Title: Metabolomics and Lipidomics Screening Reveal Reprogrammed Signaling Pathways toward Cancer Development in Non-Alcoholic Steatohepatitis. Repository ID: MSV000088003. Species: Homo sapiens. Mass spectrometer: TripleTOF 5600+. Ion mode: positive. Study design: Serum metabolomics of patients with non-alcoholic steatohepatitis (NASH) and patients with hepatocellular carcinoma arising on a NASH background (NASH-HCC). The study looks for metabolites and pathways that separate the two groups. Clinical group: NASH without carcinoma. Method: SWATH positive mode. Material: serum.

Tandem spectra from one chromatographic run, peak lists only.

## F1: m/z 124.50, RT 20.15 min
M/Z  height
51.023  10
58.065  42
59.050  63
59.072  13
60.045  10
65.039  35
67.053  11
72.080  14
73.064  35
77.038  23
79.053  11
91.053  20
93.061  13
106.063  10
107.076  11
108.080  11
114.091  13
118.086  100
119.087  15
120.079  14
121.026  33
122.093  20

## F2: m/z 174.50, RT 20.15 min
M/Z  height
65.039  12
77.039  12
93.066  13
102.093  16
107.082  17
117.063  10
121.026  12
123.105  15
133.095  10
135.044  17
135.102  16
136.042  14
149.024  71
151.110  10
155.087  20
158.099  14
158.155  100
159.154  13
162.112  14
163.039  25
169.077  10
170.100  12

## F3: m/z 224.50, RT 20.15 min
M/Z  height
67.056  15
69.071  18
79.054  24
91.056  23
93.070  32
105.072  22
107.085  17
121.030  17
129.071  21
141.003  16
145.101  17
149.023  100
155.074  16
159.066  15
165.061  16
177.050  18
205.158  90
206.161  15
208.180  17
217.106  17
219.176  15
220.183  24

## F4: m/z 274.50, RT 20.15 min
M/Z  height
57.070  4
121.029  3
149.024  100
150.027  9
163.041  5
205.087  6
256.300  6

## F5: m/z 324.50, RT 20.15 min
M/Z  height
133.100  32
147.082  77
169.084  38
197.928  92
250.993  26
259.208  26
277.218  64
279.230  32
281.246  100
282.259  23
285.242  37
299.260  57
300.356  28
301.145  41
301.286  35
304.301  80
305.303  23
307.234  47
309.249  63
317.116  35
319.303  41
321.242  25

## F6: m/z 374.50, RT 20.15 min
M/Z  height
149.023  75
199.148  30
199.925  100
201.920  27
205.157  24
259.204  31
297.260  28
313.253  24
315.268  27
319.262  76
325.252  28
331.262  79
333.278  36
343.260  70
345.268  31
347.259  29
349.273  52
351.926  33
355.269  34
357.273  27
361.274  44
363.298  24

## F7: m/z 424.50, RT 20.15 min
M/Z  height
223.170  48
331.265  43
345.284  27
355.267  48
357.279  30
371.312  26
373.277  58
375.290  37
377.341  30
385.315  30
387.315  35
389.342  67
391.285  32
401.310  50
403.339  79
409.321  35
411.328  61
413.273  26
413.345  100
414.349  27
419.320  38
421.325  46

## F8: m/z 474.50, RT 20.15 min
M/Z  height
277.215  20
279.231  24
281.249  26
403.356  30
411.330  34
413.341  43
427.324  24
429.339  88
430.342  26
431.355  54
432.357  20
445.333  40
447.349  100
448.348  26
449.363  57
450.365  24
461.328  25
463.343  44
464.350  21
465.359  71
466.345  41
467.357  33

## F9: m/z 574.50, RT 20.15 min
M/Z  height
279.234  22
415.252  21
473.325  32
519.403  26
521.418  40
535.402  25
550.374  32
551.379  61
552.391  29
553.348  27
556.439  36
557.407  50
558.404  24
559.389  25
559.465  28
561.412  100
562.329  23
562.410  28
563.334  24
567.336  44
569.311  35
571.339  47

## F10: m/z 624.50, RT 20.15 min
M/Z  height
355.071  74
356.071  25
545.343  28
600.465  62
601.472  45
603.412  39
605.427  25
607.442  27
609.449  31
610.187  100
611.187  79
611.368  25
612.182  42
613.185  30
615.341  24
615.434  31
616.429  37
617.453  22
619.478  67
620.484  23
621.399  85
622.398  30

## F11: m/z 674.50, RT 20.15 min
M/Z  height
184.073  100
185.073  7
355.070  6
429.090  10
503.305  7
615.342  6
616.180  6
638.453  8
653.419  9
655.368  14
657.367  8
657.445  6
659.392  18
661.404  22
662.426  7
663.438  22
664.403  6
665.422  45
666.443  28
667.452  20
669.415  8
671.446  7

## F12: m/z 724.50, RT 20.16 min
M/Z  height
184.073  100
644.496  12
654.425  23
701.233  13
701.389  14
702.521  16
703.575  14
706.533  17
707.529  14
709.441  49
710.451  30
711.481  35
712.477  19
713.494  92
714.497  48
715.432  13
716.531  16
717.550  15
718.511  20
719.499  29
720.554  12
722.522  22

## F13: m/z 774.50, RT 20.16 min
M/Z  height
184.075  41
185.078  5
737.450  6
758.573  100
759.575  54
760.584  35
761.590  16
762.584  4
766.566  4
767.566  3
768.587  3
770.517  2
772.591  2

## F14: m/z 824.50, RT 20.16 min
M/Z  height
184.073  59
763.473  11
800.563  12
801.506  11
803.599  9
804.553  25
805.445  9
805.552  14
806.565  68
807.573  35
808.583  80
809.489  8
809.597  51
810.597  100
811.609  65
812.576  23
813.613  11
814.552  12
816.571  9
820.527  73
821.542  45
822.538  53

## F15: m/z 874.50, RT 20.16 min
M/Z  height
736.329  36
796.531  76
850.593  67
851.554  66
853.567  51
854.555  64
855.549  100
855.654  42
857.059  45
857.473  47
860.467  39
861.483  42
861.617  53
863.639  42
864.621  70
865.547  36
865.607  44
867.559  57
869.528  88
870.534  47
871.540  67
872.546  80

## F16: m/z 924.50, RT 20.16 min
M/Z  height
481.348  88
485.321  57
487.332  100
501.309  55
503.326  80
504.311  78
521.303  55
525.260  61
548.337  54
549.294  56
904.500  64
905.596  83
906.656  59
907.281  61
908.673  69
913.610  64
920.655  69
921.512  65
921.648  65
922.023  73
922.685  70
922.953  59

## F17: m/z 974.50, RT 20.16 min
M/Z  height
487.343  60
489.360  43
497.322  37
501.293  47
503.319  77
519.319  59
520.310  50
525.270  100
527.308  46
530.369  41
531.352  50
532.375  46
548.345  44
953.639  55
954.555  44
955.569  60
955.661  58
960.674  38
961.638  38
965.600  40
967.584  34
971.595  67

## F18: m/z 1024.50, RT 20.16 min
M/Z  height
531.370  69
532.375  60
541.273  74
543.292  60
547.240  93
547.330  46
548.345  63
559.281  39
563.213  88
564.222  45
583.291  42
1001.656  59
1005.640  51
1006.626  45
1009.608  65
1009.695  72
1010.688  44
1012.561  100
1013.589  63
1014.489  40
1017.653  56
1021.590  40

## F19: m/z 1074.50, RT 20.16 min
M/Z  height
541.269  66
546.349  44
548.345  100
563.214  85
567.306  45
591.237  69
592.242  42
599.381  43
797.553  47
1051.606  56
1052.657  72
1053.603  77
1055.603  51
1056.713  51
1058.618  66
1060.601  46
1063.660  77
1064.761  46
1067.927  46
1069.649  46
1071.049  98
1071.613  54

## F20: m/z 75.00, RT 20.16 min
M/Z  height
52.029  3
53.002  16
53.037  4
55.053  7
59.049  100
60.048  9
60.081  3
61.029  5
65.040  3
69.044  9
70.063  3
72.080  3
73.064  4

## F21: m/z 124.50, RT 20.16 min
M/Z  height
56.050  10
58.064  53
59.048  72
59.072  18
65.037  39
67.048  10
70.063  8
72.080  12
73.064  23
77.037  12
78.037  9
81.058  13
91.053  14
93.032  9
93.053  14
100.071  9
106.066  11
107.074  20
108.080  14
118.085  100
121.028  30
122.094  24

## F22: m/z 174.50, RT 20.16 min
M/Z  height
73.064  17
77.040  15
91.055  15
102.090  13
117.062  15
121.028  11
129.062  12
130.065  11
132.088  11
133.098  12
135.044  28
135.114  18
149.025  56
152.143  12
156.083  17
158.097  17
158.155  100
159.159  12
161.107  12
163.041  21
170.093  14
171.151  12

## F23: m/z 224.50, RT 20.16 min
M/Z  height
79.056  14
81.070  13
91.055  20
119.086  12
121.031  13
121.100  16
129.066  13
133.101  14
135.117  14
141.002  13
145.102  18
149.023  100
159.066  22
193.155  13
204.137  18
205.159  69
206.158  16
207.173  16
214.086  13
217.109  18
219.178  22
220.178  27

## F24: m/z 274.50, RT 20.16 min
M/Z  height
57.071  3
121.028  3
149.023  100
150.027  10
163.039  6
205.088  6
256.299  5
270.281  3

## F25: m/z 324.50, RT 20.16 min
M/Z  height
81.070  30
95.086  28
109.101  29
135.116  29
147.079  66
169.087  49
197.927  100
211.206  31
277.215  62
281.247  85
285.238  41
291.234  41
299.262  37
301.138  37
304.299  76
307.219  45
308.256  39
309.238  54
313.241  27
317.113  48
319.299  72
321.244  50

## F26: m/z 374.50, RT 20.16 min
M/Z  height
149.024  70
163.076  25
199.925  100
201.922  25
231.210  28
259.207  37
315.272  23
319.265  51
325.249  37
331.266  91
332.268  23
333.279  54
343.265  97
344.267  23
345.274  30
347.255  28
349.272  49
351.933  42
353.933  25
355.262  40
361.275  63
363.290  33

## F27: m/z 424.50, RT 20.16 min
M/Z  height
223.168  49
331.260  46
345.280  28
355.262  41
357.278  49
373.277  50
375.290  51
377.338  37
385.310  29
387.323  51
389.337  46
391.304  46
393.301  41
403.332  79
405.337  34
409.309  60
411.324  57
413.342  100
414.342  44
417.243  27
419.317  42
421.329  72

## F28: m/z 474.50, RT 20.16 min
M/Z  height
281.246  24
315.232  22
389.342  20
403.346  26
411.326  40
413.339  34
427.321  26
429.338  93
430.339  29
431.350  42
432.351  20
445.333  39
447.349  100
448.354  31
449.361  46
450.362  20
461.322  35
463.342  44
464.358  27
465.358  76
466.347  43
467.366  30

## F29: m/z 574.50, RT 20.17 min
M/Z  height
371.228  24
473.324  28
517.369  22
519.406  25
521.414  26
535.400  23
550.373  26
551.381  56
552.399  26
555.363  26
556.435  32
557.367  42
559.394  34
561.410  100
562.324  25
562.413  36
563.328  23
565.323  26
567.351  27
569.317  27
571.336  50
572.343  23

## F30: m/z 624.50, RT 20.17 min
M/Z  height
355.067  57
356.071  19
415.251  26
600.466  66
601.392  25
601.475  34
603.412  30
605.344  22
605.424  29
607.437  24
609.445  29
610.183  77
611.185  52
612.184  39
615.345  22
615.427  47
617.447  32
618.454  28
619.483  85
620.464  41
621.395  100
622.393  43

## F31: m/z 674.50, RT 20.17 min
M/Z  height
184.075  100
185.077  6
429.089  8
650.432  7
651.458  6
653.311  5
653.434  13
655.385  6
656.400  9
657.419  10
659.402  16
660.493  5
661.408  22
662.418  14
663.427  19
664.439  11
665.422  52
666.443  21
667.448  16
668.454  5
670.478  6
672.489  6

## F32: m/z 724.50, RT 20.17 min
M/Z  height
184.073  100
654.422  17
702.386  14
702.490  19
703.466  17
703.564  31
704.426  19
705.455  18
706.533  28
707.487  15
708.502  16
709.450  48
710.457  30
711.480  32
712.499  21
713.496  97
714.502  45
715.502  23
716.517  19
717.522  14
721.487  15
722.524  17

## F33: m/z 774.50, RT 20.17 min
M/Z  height
184.074  40
185.078  5
577.489  2
737.451  6
738.460  2
739.463  2
753.474  2
758.569  100
759.573  60
760.583  37
761.587  15
762.593  4
766.566  5
767.580  4
768.590  3
770.504  2

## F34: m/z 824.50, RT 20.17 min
M/Z  height
184.073  68
761.460  14
801.577  7
804.547  25
805.534  18
806.564  76
807.571  40
808.583  81
809.487  10
809.587  51
810.596  100
811.599  57
811.662  14
812.532  9
812.600  17
812.673  8
817.592  11
818.590  9
819.599  10
820.528  60
821.523  42
822.532  61

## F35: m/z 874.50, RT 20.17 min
M/Z  height
505.318  52
796.536  82
797.539  73
850.617  75
853.596  58
854.482  71
854.598  73
855.529  76
856.507  100
856.603  56
857.557  76
858.571  93
859.418  59
859.542  51
864.630  71
865.016  54
866.556  56
868.513  69
868.625  54
870.430  56
870.541  84
872.535  54

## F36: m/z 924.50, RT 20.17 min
M/Z  height
481.346  78
487.335  100
488.351  35
503.310  61
519.294  36
523.289  40
525.256  53
531.358  40
548.361  65
565.282  38
640.251  37
900.568  52
901.529  61
902.537  55
903.600  70
904.580  42
906.258  55
906.667  44
912.559  57
919.563  40
921.511  64
922.685  44

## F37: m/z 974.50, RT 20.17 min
M/Z  height
481.357  43
487.334  100
488.339  41
489.337  66
497.323  63
501.292  44
503.322  98
505.337  65
507.369  44
519.316  72
521.329  54
527.316  36
532.372  57
533.372  41
535.267  37
549.348  42
951.617  51
957.606  39
962.496  55
963.659  36
965.647  61
971.684  69

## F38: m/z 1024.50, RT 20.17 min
M/Z  height
541.282  40
543.306  55
546.337  66
547.229  66
548.343  100
561.415  92
562.314  40
563.214  95
577.388  61
1002.667  44
1003.413  40
1005.621  40
1009.656  44
1010.444  57
1010.712  59
1011.591  57
1011.690  56
1012.583  42
1013.583  57
1014.675  40
1016.605  69
1021.562  69

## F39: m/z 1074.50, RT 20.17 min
M/Z  height
532.384  35
546.346  34
548.342  39
563.206  52
564.226  38
591.334  38
615.332  32
1051.612  65
1052.633  64
1053.672  85
1054.737  38
1056.736  50
1057.587  59
1061.439  40
1063.515  100
1063.721  36
1066.720  50
1067.640  34
1067.941  32
1070.677  42
1071.774  32
1072.963  40

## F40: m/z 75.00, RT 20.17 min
M/Z  height
51.022  3
53.003  18
53.040  5
55.055  3
56.051  4
58.066  3
59.050  100
60.047  8
61.029  13
65.039  9
68.051  3
69.045  13
70.065  6
72.082  6
73.064  5

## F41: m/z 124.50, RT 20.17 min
M/Z  height
58.066  49
59.050  70
59.073  14
65.039  48
70.065  9
72.082  11
73.066  23
77.039  16
80.052  8
81.068  9
91.056  13
93.036  9
93.058  15
106.068  10
108.081  16
109.011  13
114.092  10
118.088  100
119.090  17
121.030  25
121.084  10
122.098  20

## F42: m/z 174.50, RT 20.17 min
M/Z  height
57.071  12
73.066  11
93.068  15
107.049  12
117.070  12
121.031  15
130.070  18
135.045  19
135.116  12
143.077  13
149.025  61
150.033  12
152.146  15
158.100  24
158.155  100
159.078  13
159.158  13
162.113  20
163.041  31
165.087  17
170.097  22
172.105  22

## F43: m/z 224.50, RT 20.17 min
M/Z  height
69.070  14
81.072  14
91.054  21
93.070  15
107.085  14
129.071  18
131.092  14
135.116  13
145.101  20
149.025  100
159.068  16
161.134  15
173.089  19
177.128  16
205.160  59
206.172  13
214.089  14
217.112  28
219.174  19
220.184  26
221.153  21
222.117  17

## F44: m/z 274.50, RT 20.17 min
M/Z  height
57.068  3
74.096  2
121.026  3
149.022  100
150.024  14
163.038  4
205.085  5
256.297  5
270.279  5

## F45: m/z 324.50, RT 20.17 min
M/Z  height
119.087  32
121.100  37
135.116  33
147.080  68
169.086  47
175.145  29
197.928  61
199.166  37
277.214  54
281.242  100
287.241  31
291.230  36
300.354  34
301.139  44
301.287  35
304.301  88
307.229  33
309.242  50
317.112  55
319.300  66
320.302  32
321.235  32

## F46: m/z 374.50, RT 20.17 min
M/Z  height
129.055  19
133.101  18
149.025  57
195.136  23
199.923  38
223.171  19
259.203  38
315.267  26
319.262  37
325.244  29
331.265  54
333.273  38
341.255  20
343.260  100
345.284  22
349.272  43
351.928  24
355.260  40
357.254  21
361.277  47
362.279  26
363.281  30

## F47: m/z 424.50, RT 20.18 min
M/Z  height
133.099  37
223.169  53
331.264  45
345.279  34
355.264  46
357.276  34
373.271  42
375.293  38
385.311  46
387.312  43
389.341  58
391.290  39
401.269  31
401.322  32
403.339  82
405.339  39
411.326  44
413.341  100
414.344  44
417.242  32
419.315  39
421.332  53

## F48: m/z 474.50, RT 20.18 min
M/Z  height
279.228  16
281.249  25
401.330  20
403.354  19
411.324  41
413.339  33
427.320  27
429.336  81
430.339  26
431.350  47
432.354  18
445.330  39
447.346  100
448.349  39
449.362  49
450.368  19
461.324  24
463.341  38
464.350  20
465.358  67
466.350  41
467.369  31

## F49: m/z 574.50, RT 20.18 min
M/Z  height
279.228  21
473.320  29
496.419  26
517.359  33
519.401  31
521.416  46
551.380  54
552.391  28
553.383  36
555.358  26
556.435  44
559.392  42
559.463  30
561.408  100
562.339  26
562.412  30
563.207  22
563.341  31
565.344  28
567.346  22
569.311  28
571.340  50

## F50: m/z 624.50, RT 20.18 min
M/Z  height
355.070  52
415.257  20
600.465  45
601.463  40
603.409  27
605.347  25
605.430  26
607.448  23
609.448  22
610.187  75
611.183  60
612.181  38
613.378  21
615.373  23
615.445  24
616.180  24
617.396  25
617.453  25
619.488  57
620.498  26
621.397  100
622.412  36

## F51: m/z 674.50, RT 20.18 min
M/Z  height
184.074  100
185.077  7
429.094  8
616.184  7
639.451  6
650.417  7
651.392  6
653.440  8
654.429  6
655.394  9
657.432  8
659.399  9
661.405  16
662.413  11
663.431  29
664.436  14
665.429  42
666.435  27
667.448  19
668.442  11
671.436  6
672.484  6

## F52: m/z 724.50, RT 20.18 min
M/Z  height
184.073  84
654.429  18
701.392  20
703.580  17
704.445  17
705.411  11
706.441  12
706.538  25
708.508  12
709.442  44
710.458  19
711.373  11
711.491  38
712.262  11
712.488  27
713.501  100
714.504  30
715.515  18
716.515  30
717.536  16
719.465  13
722.511  16

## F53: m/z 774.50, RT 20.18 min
M/Z  height
184.071  39
185.074  6
577.481  2
721.469  2
737.446  6
738.446  3
753.478  2
754.501  2
756.549  3
758.219  2
758.567  100
759.571  56
760.578  37
761.583  14
762.588  4
766.576  3
767.575  3
768.576  3
769.576  3
770.509  2

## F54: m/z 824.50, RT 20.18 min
M/Z  height
184.072  74
761.454  10
763.464  12
788.473  9
800.540  14
801.557  8
804.540  31
805.550  22
806.562  83
807.564  47
808.582  100
809.584  54
810.597  92
811.524  12
811.599  50
812.599  41
814.561  12
815.532  10
816.571  12
820.521  74
821.530  53
822.544  61

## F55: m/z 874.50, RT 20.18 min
M/Z  height
796.521  38
797.517  36
850.559  49
851.559  32
852.595  40
854.542  84
855.542  87
856.569  73
857.485  58
857.577  38
858.559  57
859.565  58
860.528  33
861.482  40
862.561  33
867.529  58
868.527  41
869.532  39
870.471  37
870.532  36
871.539  61
872.499  100

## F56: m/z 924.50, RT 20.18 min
M/Z  height
466.331  49
481.349  57
487.341  44
519.313  58
530.354  42
543.263  36
546.333  36
548.338  38
796.534  47
902.471  39
902.645  60
903.561  60
905.553  37
906.230  50
906.646  39
907.280  43
913.514  53
916.539  39
919.466  43
920.530  43
921.554  57
922.657  100

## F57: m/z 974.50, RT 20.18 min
M/Z  height
481.351  33
487.347  66
488.343  39
489.354  39
501.315  36
503.322  100
504.329  48
505.333  61
509.306  46
519.310  59
523.340  35
525.279  48
527.295  33
531.363  40
532.376  72
546.326  35
561.416  34
961.529  34
962.578  40
966.699  47
969.573  42
970.645  34

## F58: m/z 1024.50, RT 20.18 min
M/Z  height
503.320  56
519.316  61
541.267  62
543.293  81
546.331  39
547.226  79
548.338  100
561.411  61
563.208  88
564.207  39
569.313  40
577.382  48
1002.622  64
1006.609  50
1009.597  72
1010.709  53
1011.586  54
1012.698  41
1013.624  72
1014.585  39
1019.682  41
1021.629  53

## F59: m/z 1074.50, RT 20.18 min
M/Z  height
532.374  49
546.328  56
548.343  72
577.385  56
591.231  63
611.303  47
796.522  50
1050.694  47
1051.214  88
1051.652  64
1053.305  64
1053.559  67
1055.596  47
1057.705  100
1058.652  82
1061.801  80
1062.568  70
1063.436  53
1066.726  47
1067.571  47
1068.664  76
1070.633  65

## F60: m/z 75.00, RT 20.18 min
M/Z  height
51.023  5
53.002  10
53.039  6
53.998  2
55.052  4
56.047  4
58.032  6
58.061  4
58.868  2
59.050  100
60.047  10
60.081  3
61.029  9
63.024  3
63.998  3
69.046  18
70.064  6

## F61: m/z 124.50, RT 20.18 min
M/Z  height
58.064  68
59.049  69
59.073  20
60.046  9
65.038  51
67.054  11
69.070  11
70.065  12
72.082  17
73.066  22
77.037  17
79.054  14
91.054  12
93.034  19
108.080  16
114.094  10
117.065  17
118.087  100
120.083  11
121.029  34
121.075  8
122.098  15

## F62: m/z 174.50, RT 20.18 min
M/Z  height
57.070  16
65.040  14
73.064  10
91.054  11
102.091  12
107.052  11
117.065  17
133.093  11
135.045  26
135.101  18
143.078  15
149.023  70
150.027  10
157.095  11
158.100  16
158.154  100
159.159  18
161.098  12
162.116  10
163.041  18
163.121  11
171.149  16

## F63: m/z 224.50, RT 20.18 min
M/Z  height
67.053  22
69.069  13
77.037  17
91.053  18
95.084  14
119.084  26
121.099  13
129.068  17
137.093  13
141.000  18
145.098  17
149.023  100
159.063  27
161.093  13
163.147  15
177.053  14
205.157  86
207.161  23
214.085  17
217.108  17
219.174  26
220.182  32
